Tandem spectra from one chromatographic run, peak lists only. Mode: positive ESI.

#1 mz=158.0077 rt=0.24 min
|mass|I|
|:-:|:-:|
|79.004|254|
|82.071|164|
|83.016|131|
|84.053|127|
|84.067|160|
|84.092|197|
|87.998|168|
|90.954|172|
|96.073|188|
|97.013|999|
|106.997|246|
|108.967|139|
|110.075|205|
|111.081|483|
|125.007|487|
|130.095|147|
|133.988|225|
|140.150|381|
|142.990|958|
|143.988|139|
|151.966|131|
|154.995|151|

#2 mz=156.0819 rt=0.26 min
|mass|I|
|:-:|:-:|
|81.052|32|
|82.059|212|
|83.068|408|
|84.072|33|
|84.087|42|
|89.125|24|
|93.051|194|
|94.056|35|
|95.066|90|
|97.015|35|
|104.995|25|
|106.999|46|
|110.077|999|
|111.061|43|
|111.080|85|
|112.061|35|
|116.980|28|
|125.009|46|
|133.988|32|
|136.933|26|
|140.149|25|
|156.083|143|

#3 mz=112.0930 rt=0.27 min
|mass|I|
|:-:|:-:|
|83.069|119|
|90.954|26|
|95.031|65|
|95.067|999|
|96.071|50|
|110.077|25|
|112.094|109|

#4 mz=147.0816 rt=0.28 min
|mass|I|
|:-:|:-:|
|84.052|999|
|84.088|435|
|85.035|37|
|85.054|41|
|85.091|21|
|102.063|46|
|130.056|167|
|130.092|60|

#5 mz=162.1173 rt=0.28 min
|mass|I|
|:-:|:-:|
|84.052|142|
|84.968|71|
|85.036|245|
|90.956|28|
|93.052|25|
|98.069|67|
|102.071|25|
|102.098|203|
|103.023|18|
|103.047|218|
|104.052|13|
|116.076|51|
|120.974|45|
|129.984|28|
|130.056|31|
|152.089|36|
|162.117|999|

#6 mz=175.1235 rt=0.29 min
|mass|I|
|:-:|:-:|
|74.937|15|
|84.086|29|
|84.965|24|
|86.082|18|
|86.104|16|
|88.082|40|
|89.086|16|
|97.083|24|
|98.071|16|
|112.094|59|
|113.079|25|
|114.106|23|
|115.095|26|
|116.077|418|
|130.103|295|
|131.104|24|
|134.949|18|
|138.996|16|
|141.075|23|
|158.097|204|
|159.079|16|
|175.124|999|

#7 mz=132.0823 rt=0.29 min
|mass|I|
|:-:|:-:|
|84.085|22|
|84.968|45|
|85.085|28|
|86.069|58|
|86.105|48|
|87.062|125|
|87.087|119|
|88.029|43|
|88.069|30|
|90.031|21|
|90.062|999|
|102.099|33|
|114.074|45|
|132.082|881|

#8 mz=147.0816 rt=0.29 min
|mass|I|
|:-:|:-:|
|84.051|999|
|84.088|276|
|85.056|56|
|85.091|28|
|87.052|23|
|130.056|122|
|130.090|36|

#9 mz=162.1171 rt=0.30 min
|mass|I|
|:-:|:-:|
|78.019|52|
|84.052|326|
|84.088|35|
|84.968|225|
|85.035|230|
|86.037|45|
|102.099|231|
|102.979|37|
|103.046|359|
|104.045|37|
|106.054|27|
|111.029|39|
|112.107|35|
|117.007|79|
|118.044|31|
|121.032|37|
|130.083|48|
|138.968|32|
|145.059|41|
|152.952|28|
|154.950|28|
|162.116|999|

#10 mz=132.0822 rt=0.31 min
|mass|I|
|:-:|:-:|
|74.938|25|
|79.006|23|
|84.087|40|
|84.966|154|
|86.068|58|
|86.090|29|
|86.103|75|
|87.064|191|
|87.092|74|
|88.029|49|
|88.089|39|
|90.062|921|
|92.065|37|
|97.000|24|
|102.095|41|
|102.953|26|
|106.969|29|
|111.019|24|
|113.005|33|
|114.073|45|
|125.985|31|
|132.082|999|

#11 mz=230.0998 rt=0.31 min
|mass|I|
|:-:|:-:|
|84.052|198|
|84.088|511|
|85.058|163|
|86.080|167|
|94.054|290|
|98.064|167|
|106.055|321|
|116.075|392|
|118.094|308|
|127.038|999|
|128.041|180|
|136.940|202|
|159.000|282|
|162.976|207|
|174.992|594|
|176.949|172|
|184.007|154|
|184.980|167|
|186.118|176|
|188.112|145|
|188.976|145|
|190.962|216|

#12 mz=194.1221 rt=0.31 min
|mass|I|
|:-:|:-:|
|84.057|94|
|84.087|253|
|84.968|415|
|86.966|96|
|90.956|73|
|95.057|63|
|101.997|61|
|102.976|131|
|107.056|366|
|108.056|127|
|108.965|94|
|110.029|108|
|112.091|77|
|119.009|80|
|130.036|82|
|134.950|70|
|135.049|999|
|151.021|61|
|154.950|66|
|170.967|94|
|188.978|122|
|194.122|267|

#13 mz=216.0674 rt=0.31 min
|mass|I|
|:-:|:-:|
|74.981|110|
|84.089|153|
|84.966|999|
|121.045|110|
|128.992|171|
|130.013|139|
|136.944|135|
|137.021|114|
|139.057|160|
|140.009|160|
|147.968|132|
|154.947|164|
|165.011|132|
|168.985|142|
|170.017|110|
|174.008|117|
|174.992|167|
|183.019|156|
|193.053|121|
|194.963|160|
|198.986|142|
|199.987|128|

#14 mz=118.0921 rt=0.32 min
|mass|I|
|:-:|:-:|
|76.926|49|
|78.992|55|
|84.966|77|
|92.032|35|
|97.003|90|
|98.990|38|
|101.025|50|
|103.977|52|
|104.002|167|
|115.012|47|
|118.092|999|

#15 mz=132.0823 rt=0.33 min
|mass|I|
|:-:|:-:|
|84.967|500|
|85.055|126|
|85.091|112|
|86.078|69|
|86.106|132|
|87.061|63|
|87.087|61|
|88.028|99|
|88.089|37|
|89.946|49|
|90.040|49|
|90.062|999|
|92.063|37|
|97.018|60|
|99.008|43|
|99.941|39|
|102.976|45|
|104.002|135|
|104.067|52|
|114.068|75|
|120.985|37|
|132.082|659|

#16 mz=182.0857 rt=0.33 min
|mass|I|
|:-:|:-:|
|90.955|61|
|91.061|999|
|92.065|45|
|95.055|449|
|96.062|48|
|97.976|127|
|105.053|84|
|107.056|94|
|109.075|62|
|113.972|94|
|119.032|47|
|119.055|569|
|123.050|654|
|131.979|116|
|134.948|63|
|136.081|679|
|137.086|92|
|140.963|44|
|147.051|115|
|152.958|49|
|164.975|50|
|165.056|121|

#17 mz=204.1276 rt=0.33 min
|mass|I|
|:-:|:-:|
|84.087|183|
|84.968|374|
|85.035|999|
|86.982|104|
|99.013|108|
|110.982|101|
|113.008|111|
|118.956|119|
|124.968|115|
|128.997|104|
|137.050|158|
|138.073|115|
|138.967|169|
|146.086|115|
|146.996|111|
|158.992|320|
|160.987|122|
|165.016|119|
|174.991|399|
|176.985|115|
|184.984|176|
|189.006|111|

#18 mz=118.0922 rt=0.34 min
|mass|I|
|:-:|:-:|
|76.047|47|
|85.996|123|
|86.066|30|
|86.991|75|
|93.029|50|
|93.053|56|
|102.061|37|
|104.002|557|
|106.967|32|
|113.010|50|
|118.092|999|

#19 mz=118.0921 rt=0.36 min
|mass|I|
|:-:|:-:|
|74.937|62|
|76.938|117|
|78.994|108|
|84.969|129|
|85.993|73|
|86.994|101|
|87.989|76|
|91.060|60|
|96.089|57|
|97.001|227|
|103.853|30|
|104.002|517|
|105.009|110|
|113.004|165|
|114.021|60|
|118.092|999|

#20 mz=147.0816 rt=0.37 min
|mass|I|
|:-:|:-:|
|79.006|29|
|84.052|999|
|84.088|403|
|84.967|314|
|86.971|25|
|87.049|37|
|91.062|33|
|102.063|57|
|102.977|33|
|104.004|46|
|109.031|29|
|111.061|46|
|114.979|32|
|123.019|43|
|125.003|46|
|125.972|33|
|128.955|34|
|128.991|30|
|130.009|30|
|130.057|79|
|130.090|25|
|147.081|49|

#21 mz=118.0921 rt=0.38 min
|mass|I|
|:-:|:-:|
|76.933|33|
|76.989|68|
|78.990|63|
|84.049|47|
|85.989|79|
|90.044|58|
|91.062|61|
|94.995|82|
|97.002|198|
|101.021|98|
|104.002|541|
|105.002|63|
|118.092|999|

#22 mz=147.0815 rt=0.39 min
|mass|I|
|:-:|:-:|
|84.052|999|
|84.088|311|
|84.967|473|
|85.056|78|
|86.054|51|
|91.060|100|
|94.036|36|
|95.026|49|
|97.975|46|
|100.039|36|
|104.008|40|
|108.016|40|
|111.029|45|
|116.009|73|
|119.057|79|
|120.986|57|
|121.087|37|
|123.002|48|
|130.056|224|
|130.993|48|
|131.060|42|
|134.177|43|

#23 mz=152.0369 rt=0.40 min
|mass|I|
|:-:|:-:|
|78.987|215|
|79.006|142|
|79.066|137|
|81.015|142|
|84.036|142|
|86.998|220|
|95.003|142|
|97.007|206|
|98.987|142|
|100.962|206|
|104.002|307|
|105.009|293|
|110.042|999|
|110.979|170|
|114.958|147|
|128.027|179|
|128.992|243|
|131.981|147|
|134.946|362|
|138.008|183|
|146.036|202|
|147.003|211|

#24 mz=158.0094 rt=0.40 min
|mass|I|
|:-:|:-:|
|79.003|296|
|81.022|46|
|84.050|66|
|84.967|88|
|90.954|42|
|97.014|391|
|97.967|49|
|104.002|118|
|106.995|82|
|111.008|42|
|115.975|72|
|116.993|78|
|120.957|42|
|125.007|166|
|128.996|74|
|133.955|52|
|133.985|419|
|134.987|42|
|142.990|999|
|143.989|44|
|147.005|42|
|152.959|42|

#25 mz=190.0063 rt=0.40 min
|mass|I|
|:-:|:-:|
|79.006|122|
|84.051|426|
|84.093|154|
|84.967|999|
|85.072|126|
|97.014|203|
|110.986|118|
|111.032|223|
|130.057|118|
|133.981|142|
|140.004|171|
|140.973|134|
|147.011|138|
|148.966|150|
|150.049|166|
|152.958|126|
|156.979|179|
|158.017|199|
|158.987|142|
|159.976|166|
|160.994|272|
|176.944|122|

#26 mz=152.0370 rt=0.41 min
|mass|I|
|:-:|:-:|
|77.016|239|
|79.003|174|
|84.052|400|
|85.058|522|
|87.999|213|
|90.956|329|
|97.014|412|
|104.001|406|
|105.003|277|
|110.023|232|
|110.041|941|
|110.983|393|
|113.972|180|
|116.940|393|
|123.017|297|
|125.026|187|
|128.984|329|
|131.978|309|
|134.058|206|
|134.946|999|
|136.021|458|
|147.002|309|

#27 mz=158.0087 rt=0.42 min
|mass|I|
|:-:|:-:|
|79.004|298|
|81.020|89|
|83.014|75|
|95.978|75|
|97.014|469|
|97.965|68|
|98.992|84|
|104.005|73|
|106.974|75|
|106.997|116|
|115.973|71|
|120.931|93|
|125.007|346|
|125.980|71|
|130.985|82|
|131.975|105|
|132.086|77|
|133.985|999|
|140.008|73|
|142.990|885|
|144.986|146|
|152.997|77|

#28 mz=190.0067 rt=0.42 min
|mass|I|
|:-:|:-:|
|79.005|113|
|84.052|857|
|84.966|999|
|98.989|109|
|102.062|105|
|106.961|105|
|112.024|176|
|117.001|134|
|120.991|125|
|121.015|263|
|121.971|113|
|122.976|125|
|124.961|130|
|130.046|330|
|136.958|184|
|139.987|146|
|140.008|142|
|156.967|142|
|158.013|309|
|174.975|556|
|176.027|134|
|176.980|117|

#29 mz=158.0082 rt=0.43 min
|mass|I|
|:-:|:-:|
|79.004|296|
|84.052|118|
|89.001|78|
|90.955|94|
|94.998|48|
|97.013|577|
|97.965|67|
|97.977|88|
|98.072|52|
|104.003|196|
|106.971|78|
|107.000|151|
|113.024|52|
|115.972|80|
|116.983|137|
|124.981|199|
|125.008|282|
|128.993|93|
|133.987|778|
|134.950|65|
|142.991|999|
|152.954|85|

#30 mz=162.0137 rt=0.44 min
|mass|I|
|:-:|:-:|
|75.954|117|
|84.051|725|
|84.967|582|
|94.999|100|
|99.011|113|
|103.987|126|
|109.031|143|
|109.965|104|
|115.977|113|
|116.942|135|
|120.985|100|
|123.050|113|
|124.018|96|
|124.974|126|
|132.986|109|
|133.987|291|
|134.998|91|
|138.974|91|
|142.990|999|
|143.986|143|
|145.078|113|
|152.956|308|

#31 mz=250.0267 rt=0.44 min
|mass|I|
|:-:|:-:|
|84.052|145|
|84.968|209|
|102.976|129|
|116.995|60|
|128.993|53|
|138.970|53|
|140.006|255|
|145.069|57|
|147.000|55|
|155.041|64|
|158.017|168|
|158.931|69|
|158.999|64|
|161.949|85|
|174.065|78|
|179.955|53|
|198.937|64|
|216.943|101|
|218.960|101|
|230.931|57|
|233.155|62|
|234.956|999|

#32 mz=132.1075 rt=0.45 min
|mass|I|
|:-:|:-:|
|84.051|86|
|84.967|178|
|85.055|113|
|86.055|25|
|86.103|999|
|87.108|75|
|90.060|22|
|97.003|29|
|102.975|36|
|104.003|26|
|104.999|22|

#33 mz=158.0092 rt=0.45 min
|mass|I|
|:-:|:-:|
|74.938|51|
|79.003|105|
|83.041|37|
|84.967|72|
|90.953|48|
|97.014|114|
|104.001|93|
|110.974|38|
|113.987|33|
|115.976|104|
|124.978|50|
|125.008|139|
|128.967|37|
|131.980|70|
|133.986|463|
|134.172|36|
|134.948|52|
|136.985|51|
|140.973|34|
|142.991|999|
|143.988|98|
|152.956|59|

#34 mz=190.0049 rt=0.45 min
|mass|I|
|:-:|:-:|
|84.051|999|
|84.968|454|
|86.101|209|
|102.978|196|
|106.960|144|
|111.018|140|
|111.034|131|
|121.036|135|
|122.969|131|
|130.057|227|
|132.962|144|
|140.010|222|
|140.974|319|
|146.970|144|
|152.958|244|
|158.018|305|
|158.979|183|
|168.928|183|
|170.968|227|
|174.982|510|
|176.031|205|
|176.982|157|

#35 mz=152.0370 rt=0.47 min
|mass|I|
|:-:|:-:|
|74.927|84|
|79.005|191|
|82.048|140|
|83.032|99|
|84.052|95|
|84.958|132|
|87.000|88|
|88.001|92|
|95.057|88|
|96.999|151|
|97.014|268|
|100.034|99|
|104.000|235|
|106.996|118|
|110.042|999|
|112.018|88|
|116.938|239|
|118.041|81|
|120.082|95|
|134.949|786|
|134.991|107|
|142.987|99|

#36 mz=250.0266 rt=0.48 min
|mass|I|
|:-:|:-:|
|84.050|184|
|84.969|101|
|95.091|63|
|110.081|63|
|110.979|57|
|122.003|72|
|136.071|65|
|136.936|87|
|140.015|55|
|158.017|110|
|174.984|55|
|181.986|89|
|184.940|57|
|190.968|68|
|190.989|82|
|194.038|85|
|194.956|72|
|212.924|139|
|216.942|180|
|222.981|61|
|234.915|63|
|234.957|999|

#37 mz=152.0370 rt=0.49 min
|mass|I|
|:-:|:-:|
|77.007|159|
|78.999|220|
|82.020|198|
|84.053|379|
|86.947|159|
|86.996|247|
|88.960|428|
|88.999|296|
|96.017|192|
|97.015|445|
|99.027|181|
|104.002|280|
|105.011|697|
|110.041|719|
|110.983|258|
|116.940|587|
|119.023|198|
|127.052|225|
|133.988|181|
|134.946|999|
|135.038|285|
|145.016|159|

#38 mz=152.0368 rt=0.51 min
|mass|I|
|:-:|:-:|
|79.004|437|
|81.016|151|
|81.988|184|
|82.019|162|
|84.049|254|
|86.999|335|
|96.071|178|
|97.012|740|
|98.983|135|
|104.004|211|
|105.008|232|
|105.075|119|
|110.040|659|
|111.045|119|
|116.937|146|
|118.041|194|
|122.020|140|
|123.020|599|
|125.008|119|
|128.047|135|
|128.991|146|
|134.948|999|

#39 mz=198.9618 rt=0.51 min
|mass|I|
|:-:|:-:|
|84.050|106|
|84.968|163|
|109.101|91|
|113.971|118|
|120.985|78|
|121.046|78|
|122.996|121|
|131.985|103|
|132.972|87|
|134.950|169|
|136.939|85|
|138.969|142|
|147.003|97|
|152.955|184|
|154.166|85|
|156.975|184|
|172.113|133|
|174.980|999|
|176.984|238|
|188.981|160|
|192.983|223|
|194.995|100|

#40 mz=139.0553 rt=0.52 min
|mass|I|
|:-:|:-:|
|84.051|83|
|88.035|34|
|92.991|26|
|93.052|618|
|95.068|111|
|97.000|35|
|97.047|120|
|103.064|23|
|103.982|35|
|104.002|156|
|105.997|60|
|113.026|21|
|121.046|999|
|122.049|48|
|125.997|47|
|134.953|55|
|135.986|31|
|139.056|490|

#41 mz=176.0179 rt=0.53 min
|mass|I|
|:-:|:-:|
|84.966|999|
|88.958|216|
|95.015|191|
|97.014|521|
|106.967|124|
|106.994|120|
|117.062|135|
|119.005|110|
|130.017|106|
|134.945|163|
|135.000|191|
|136.962|127|
|138.965|145|
|143.857|113|
|148.078|110|
|152.956|138|
|154.950|110|
|156.971|145|
|158.099|138|
|158.958|117|
|170.968|156|
|172.931|106|

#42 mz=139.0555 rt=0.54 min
|mass|I|
|:-:|:-:|
|78.992|37|
|83.067|34|
|84.969|39|
|90.955|24|
|93.052|890|
|94.051|85|
|95.000|126|
|97.001|114|
|104.001|100|
|110.067|43|
|111.040|36|
|113.025|25|
|115.977|43|
|118.039|27|
|120.034|66|
|121.046|999|
|122.048|100|
|128.002|76|
|128.055|28|
|134.946|30|
|135.958|30|
|139.055|331|

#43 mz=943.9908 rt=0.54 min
|mass|I|
|:-:|:-:|
|82.939|66|
|135.008|103|
|165.126|66|
|429.885|76|
|498.841|53|
|507.998|92|
|513.832|74|
|543.324|84|
|546.355|63|
|565.786|58|
|568.025|60|
|603.124|82|
|612.903|50|
|626.793|68|
|632.799|55|
|640.369|68|
|684.823|47|
|708.733|50|
|734.814|63|
|805.663|60|
|848.562|66|
|943.996|999|

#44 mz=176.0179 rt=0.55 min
|mass|I|
|:-:|:-:|
|79.034|121|
|84.966|999|
|97.016|271|
|100.999|107|
|104.004|118|
|106.997|121|
|113.012|118|
|116.937|107|
|120.035|146|
|131.008|114|
|137.005|142|
|138.957|406|
|140.961|146|
|145.941|107|
|148.969|118|
|152.960|232|
|156.970|243|
|157.095|111|
|158.975|121|
|161.018|111|
|170.970|298|
|172.980|170|

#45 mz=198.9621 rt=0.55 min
|mass|I|
|:-:|:-:|
|84.965|317|
|91.060|99|
|97.002|181|
|99.938|115|
|102.974|152|
|130.992|122|
|138.956|171|
|140.964|129|
|145.951|119|
|153.940|139|
|154.947|221|
|156.963|211|
|158.975|221|
|170.971|175|
|174.980|999|
|176.986|254|
|177.038|102|
|178.990|102|
|188.937|105|
|188.981|402|
|192.985|412|
|194.997|112|

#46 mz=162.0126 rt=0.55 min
|mass|I|
|:-:|:-:|
|75.018|87|
|79.004|57|
|84.054|234|
|84.967|321|
|89.021|65|
|94.064|82|
|95.017|87|
|97.003|57|
|104.002|465|
|106.969|76|
|116.999|73|
|124.978|71|
|127.946|71|
|127.975|60|
|133.982|346|
|134.946|71|
|134.991|63|
|142.991|999|
|143.996|82|
|147.006|76|
|152.957|117|
|155.996|73|

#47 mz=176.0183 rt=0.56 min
|mass|I|
|:-:|:-:|
|74.938|246|
|79.004|181|
|83.030|166|
|84.967|999|
|95.016|166|
|97.015|703|
|102.978|301|
|106.996|216|
|107.951|161|
|121.033|151|
|125.008|432|
|129.106|176|
|134.947|346|
|135.002|156|
|138.958|336|
|138.976|276|
|138.996|186|
|142.980|151|
|150.980|166|
|152.962|241|
|156.981|437|
|158.977|432|

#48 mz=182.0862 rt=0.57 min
|mass|I|
|:-:|:-:|
|74.961|440|
|84.967|427|
|90.954|212|
|91.062|370|
|94.997|193|
|95.056|231|
|97.974|594|
|104.002|196|
|113.970|999|
|115.984|300|
|118.948|215|
|119.056|272|
|123.051|313|
|124.980|259|
|131.981|500|
|133.985|547|
|136.080|357|
|136.960|228|
|142.990|737|
|152.959|461|
|157.006|401|
|170.966|272|

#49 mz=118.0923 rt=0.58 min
|mass|I|
|:-:|:-:|
|76.987|92|
|85.994|51|
|89.976|69|
|90.956|39|
|94.993|222|
|97.001|108|
|104.003|999|
|105.003|59|
|115.012|53|
|118.093|244|

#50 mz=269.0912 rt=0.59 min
|mass|I|
|:-:|:-:|
|84.052|31|
|84.966|74|
|85.059|32|
|110.041|147|
|115.044|31|
|119.043|126|
|136.067|368|
|137.051|999|
|138.055|58|
|145.993|30|
|152.062|126|
|152.959|53|
|163.045|25|
|170.971|52|
|174.986|44|
|183.919|30|
|216.946|33|
|218.924|28|
|233.900|28|
|234.956|82|
|244.938|29|
|252.974|37|

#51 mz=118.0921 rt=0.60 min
|mass|I|
|:-:|:-:|
|76.988|47|
|80.019|44|
|85.995|67|
|90.951|31|
|94.998|192|
|95.996|56|
|96.013|62|
|97.001|131|
|98.001|31|
|102.960|41|
|104.003|999|
|104.059|81|
|113.008|76|
|115.015|30|
|118.094|128|

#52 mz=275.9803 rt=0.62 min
|mass|I|
|:-:|:-:|
|84.965|230|
|93.056|120|
|103.983|120|
|115.026|117|
|120.988|132|
|130.938|139|
|170.967|120|
|176.943|123|
|194.954|126|
|200.949|117|
|201.942|120|
|203.948|378|
|208.934|107|
|212.916|126|
|216.940|158|
|229.921|142|
|230.929|243|
|234.954|999|
|236.961|139|
|248.948|154|
|252.968|268|
|267.962|167|

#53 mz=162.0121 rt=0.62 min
|mass|I|
|:-:|:-:|
|74.964|136|
|78.992|77|
|84.048|155|
|84.966|315|
|97.004|139|
|102.973|179|
|103.988|77|
|104.002|102|
|113.004|118|
|113.024|80|
|118.947|84|
|122.001|111|
|123.006|102|
|124.979|223|
|133.985|572|
|134.020|80|
|134.949|121|
|135.015|87|
|137.945|127|
|142.991|999|
|152.959|118|
|153.022|105|

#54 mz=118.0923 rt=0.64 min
|mass|I|
|:-:|:-:|
|78.055|41|
|78.991|65|
|85.990|41|
|94.999|198|
|97.001|175|
|100.031|40|
|103.884|32|
|104.002|999|
|113.007|127|
|114.006|26|
|118.093|187|

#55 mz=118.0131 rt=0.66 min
|mass|I|
|:-:|:-:|
|76.986|41|
|77.986|93|
|78.984|43|
|85.992|28|
|90.001|22|
|90.955|46|
|94.997|174|
|95.993|35|
|97.004|103|
|97.936|26|
|102.059|31|
|104.003|999|
|105.004|84|
|105.018|41|
|113.006|49|
|115.002|34|

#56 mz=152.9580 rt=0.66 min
|mass|I|
|:-:|:-:|
|75.952|121|
|79.003|250|
|84.053|125|
|85.992|293|
|87.998|159|
|88.964|164|
|88.994|276|
|91.058|129|
|97.015|353|
|104.000|340|
|106.989|121|
|107.009|112|
|110.983|155|
|116.937|396|
|121.074|172|
|134.947|999|
|136.020|142|
|136.047|215|
|138.085|146|
|146.998|103|
|149.035|103|
|152.961|926|

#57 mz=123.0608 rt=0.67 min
|mass|I|
|:-:|:-:|
|78.041|68|
|78.979|97|
|78.994|92|
|80.057|999|
|81.000|54|
|83.055|84|
|94.071|68|
|94.996|51|
|95.057|68|
|96.051|317|
|97.002|195|
|98.998|57|
|104.002|108|
|104.017|46|
|106.057|65|
|106.083|57|
|106.997|65|
|111.041|79|
|115.976|235|
|117.021|87|
|123.062|758|

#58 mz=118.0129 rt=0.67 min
|mass|I|
|:-:|:-:|
|76.989|79|
|78.992|143|
|85.994|145|
|92.056|35|
|94.999|446|
|97.000|234|
|97.036|31|
|104.003|999|
|104.998|51|
|105.035|59|
|113.006|31|

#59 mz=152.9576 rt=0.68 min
|mass|I|
|:-:|:-:|
|79.004|430|
|82.048|55|
|84.087|86|
|90.930|55|
|97.014|415|
|106.969|63|
|106.998|65|
|108.050|57|
|108.965|52|
|108.993|68|
|110.032|44|
|110.975|52|
|113.003|70|
|115.975|70|
|116.939|125|
|125.006|243|
|128.990|112|
|133.984|133|
|134.948|952|
|135.031|70|
|144.988|89|
|152.959|999|

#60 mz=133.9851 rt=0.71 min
|mass|I|
|:-:|:-:|
|74.981|32|
|76.989|54|
|81.011|49|
|86.105|93|
|87.067|33|
|94.999|182|
|97.016|144|
|97.967|95|
|102.102|51|
|104.002|291|
|106.070|36|
|106.969|150|
|106.998|46|
|111.016|43|
|111.968|33|
|115.010|47|
|115.973|105|
|116.940|67|
|117.937|51|
|124.981|207|
|125.014|59|
|133.983|999|

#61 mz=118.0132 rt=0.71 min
|mass|I|
|:-:|:-:|
|76.992|84|
|77.984|61|
|85.992|231|
|89.001|41|
|94.982|63|
|94.999|325|
|97.007|110|
|104.004|999|
|105.001|51|
|106.000|65|
|113.008|321|
|114.004|84|
|115.009|61|

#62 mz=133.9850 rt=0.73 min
|mass|I|
|:-:|:-:|
|78.987|42|
|79.005|161|
|81.040|40|
|86.996|68|
|89.001|59|
|90.938|40|
|91.062|44|
|94.994|46|
|96.998|67|
|104.001|176|
|104.982|38|
|105.078|38|
|106.971|157|
|106.999|102|
|115.976|102|
|116.059|50|
|116.938|93|
|121.092|42|
|123.022|46|
|124.979|338|
|127.974|44|
|133.986|999|

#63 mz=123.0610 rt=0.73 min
|mass|I|
|:-:|:-:|
|80.055|999|
|84.968|187|
|94.944|59|
|96.049|59|
|96.997|76|
|97.014|161|
|99.011|59|
|104.000|184|
|106.036|72|
|115.022|108|
|118.969|76|
|123.061|634|

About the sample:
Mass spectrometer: impact
Study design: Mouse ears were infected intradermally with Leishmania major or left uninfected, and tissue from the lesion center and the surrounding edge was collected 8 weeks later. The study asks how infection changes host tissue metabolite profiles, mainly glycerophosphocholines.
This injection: run type: pooled QC; method: organic extract, LC-MS positive
Title: Leishmania major ear infection Apr 2017
